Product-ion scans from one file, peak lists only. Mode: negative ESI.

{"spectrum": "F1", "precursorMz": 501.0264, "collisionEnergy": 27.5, "peaks": [[59.0138, 1000], [78.9591, 57], [96.9696, 36], [132.9821, 31], [156.9988, 43], [159.0146, 33], [174.9925, 269], [201.0257, 373], [217.0032, 822], [343.0371, 46], [359.0150, 448]]}

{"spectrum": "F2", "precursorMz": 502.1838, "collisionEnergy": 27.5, "peaks": [[61.9884, 1000]]}

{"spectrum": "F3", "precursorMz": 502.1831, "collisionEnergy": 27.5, "peaks": [[61.9884, 1000]]}

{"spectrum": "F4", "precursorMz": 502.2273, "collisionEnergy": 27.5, "peaks": [[99.9258, 280], [100.9335, 66], [115.9207, 1000], [116.9285, 129], [118.0663, 114], [246.9708, 60], [456.2211, 39], [484.2158, 36], [502.2281, 434]]}

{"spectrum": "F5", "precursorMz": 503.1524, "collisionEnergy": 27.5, "peaks": [[59.0138, 36], [61.9883, 1000], [135.0454, 61], [160.0403, 35], [161.0243, 74], [162.0560, 54], [179.0352, 45], [188.0354, 87], [341.0911, 40], [440.1566, 100]]}

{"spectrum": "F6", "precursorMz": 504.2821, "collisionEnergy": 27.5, "peaks": [[61.9883, 1000]]}

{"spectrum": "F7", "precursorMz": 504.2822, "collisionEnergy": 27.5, "peaks": [[61.9883, 1000]]}

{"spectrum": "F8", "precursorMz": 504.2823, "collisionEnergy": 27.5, "peaks": [[59.0139, 32], [61.9884, 1000], [279.2330, 352], [280.2365, 386]]}

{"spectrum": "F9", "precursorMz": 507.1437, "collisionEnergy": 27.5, "peaks": [[78.9590, 52], [96.9600, 1000], [507.1449, 37]]}

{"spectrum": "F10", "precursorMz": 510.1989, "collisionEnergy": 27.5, "peaks": [[99.0088, 133], [99.9258, 659], [100.9336, 74], [115.9207, 1000], [116.9285, 194], [125.9286, 34], [146.9217, 59], [187.9239, 39], [230.9420, 36], [492.1900, 127], [506.1655, 42], [510.1991, 428]]}

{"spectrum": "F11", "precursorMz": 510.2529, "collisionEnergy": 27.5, "peaks": [[99.9259, 97], [116.9286, 1000]]}

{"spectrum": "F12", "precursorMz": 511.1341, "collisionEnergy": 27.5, "peaks": [[78.9590, 217], [96.9601, 1000], [96.9695, 383]]}

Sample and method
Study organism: Zea mays
MS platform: Q Exactive
Data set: Reference metabolome of Zea mays, several tissues, redundant spectra removed
